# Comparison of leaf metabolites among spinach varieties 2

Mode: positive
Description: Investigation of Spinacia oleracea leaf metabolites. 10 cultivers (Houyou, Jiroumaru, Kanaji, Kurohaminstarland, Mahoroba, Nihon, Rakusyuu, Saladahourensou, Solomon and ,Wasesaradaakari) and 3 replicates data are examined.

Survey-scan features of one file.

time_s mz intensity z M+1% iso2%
2594 460.684 2.1e4 - - -
2594 345.515 1.6e4 - - -
2596 691.024 4.0e4 - - -
2596 552.824 3.0e4 - - -
2596 789.738 2.9e4 - - -
2596 460.689 2.2e4 - - -
2596 359.732 1.8e4 - - -
2596 215.842 1.6e4 - - -
2598 729.494 2.3e4 - - -
2598 747.504 2.1e4 1 55 -
2598 345.505 1.3e4 - - -
2600 764.530 3.1e4 - - -
2600 394.862 3.1e4 - - -
2600 1381.950 2.8e4 - - -
2600 368.539 2.0e4 - - -
2600 293.212 1.5e4 - - -
2602 215.841 1.6e4 - - -
2603 614.253 2.9e4 - - -
2603 552.830 2.8e4 - - -
2603 539.600 2.0e4 - - -
2603 269.800 1.7e4 - - -
2603 853.140 1.4e4 - - -
2605 552.812 4.3e4 - - -
2605 394.868 3.9e4 - - -
2605 502.554 3.0e4 - - -
2605 425.240 2.9e4 - - -
2605 368.543 2.7e4 - - -
2605 460.678 2.7e4 - - -
2605 539.606 2.2e4 - - -
2605 345.510 2.0e4 - - -
2605 359.737 1.8e4 - - -
2605 539.579 1.5e4 - - -
2607 552.803 2.9e4 - - -
2607 378.031 1.3e4 - - -
2611 394.851 2.9e4 - - -
2612 425.220 2.2e4 - - -
2614 690.966 4.3e4 - - -
2614 614.198 4.0e4 - - -
2614 552.780 3.4e4 - - -
2614 789.672 3.2e4 - - -
2614 394.846 2.9e4 - - -
2614 425.216 2.1e4 - - -
2614 382.030 1.7e4 - - -
2614 368.522 1.5e4 - - -
2619 789.707 2.9e4 - - -
2619 541.615 2.5e4 - - -
2621 1381.908 3.6e4 - - -
2623 236.184 2.7e4 - - -
2624 394.853 3.5e4 - - -
2624 425.225 3.3e4 - - -
2624 1105.543 2.9e4 - - -
2624 502.540 2.9e4 - - -
2624 359.730 2.1e4 - - -
2624 359.741 2.0e4 - - -
2624 539.589 1.7e4 - - -
2624 269.805 1.6e4 - - -
2624 215.844 1.6e4 - - -
2624 345.497 1.6e4 - - -
2624 179.869 1.5e4 - - -
2624 223.540 1.5e4 - - -
2626 1416.884 1.3e4 - - -
2628 552.786 3.3e4 - - -
2631 691.007 2.9e4 - - -
2631 611.288 2.3e4 - - -
2635 614.216 4.3e4 - - -
2635 789.696 4.2e4 - - -
2635 552.796 3.6e4 - - -
2635 394.857 2.9e4 - - -
2635 502.543 2.6e4 - - -
2635 1105.560 2.6e4 - - -
2635 921.314 2.5e4 - - -
2635 368.534 2.0e4 - - -
2636 1381.928 2.5e4 - - -
2636 425.231 2.5e4 - - -
2636 460.666 2.5e4 - - -
2636 345.501 1.3e4 - - -
2644 614.233 3.9e4 - - -
2644 394.866 2.7e4 - - -
2644 368.541 2.0e4 - - -
2644 269.806 1.6e4 - - -
2645 552.812 2.7e4 - - -
2645 460.677 2.1e4 - - -
2647 394.880 1.8e4 - - -
2649 215.845 1.4e4 - - -
2651 614.242 3.7e4 - - -
2651 1105.602 2.5e4 - - -
2651 460.688 1.9e4 - - -
2651 502.567 1.9e4 - - -
2651 691.033 1.8e4 - - -
2651 552.828 1.5e4 - - -
2653 691.019 4.1e4 - - -
2653 789.718 3.0e4 - - -
2653 552.819 3.0e4 - - -
2653 789.733 3.0e4 - - -
2653 394.870 2.8e4 - - -
2653 502.562 2.5e4 - - -
2656 394.875 2.3e4 - - -
2658 956.619 4.0e4 - - -
2658 540.602 1.3e4 3 58 -
2660 1381.908 2.8e4 - - -
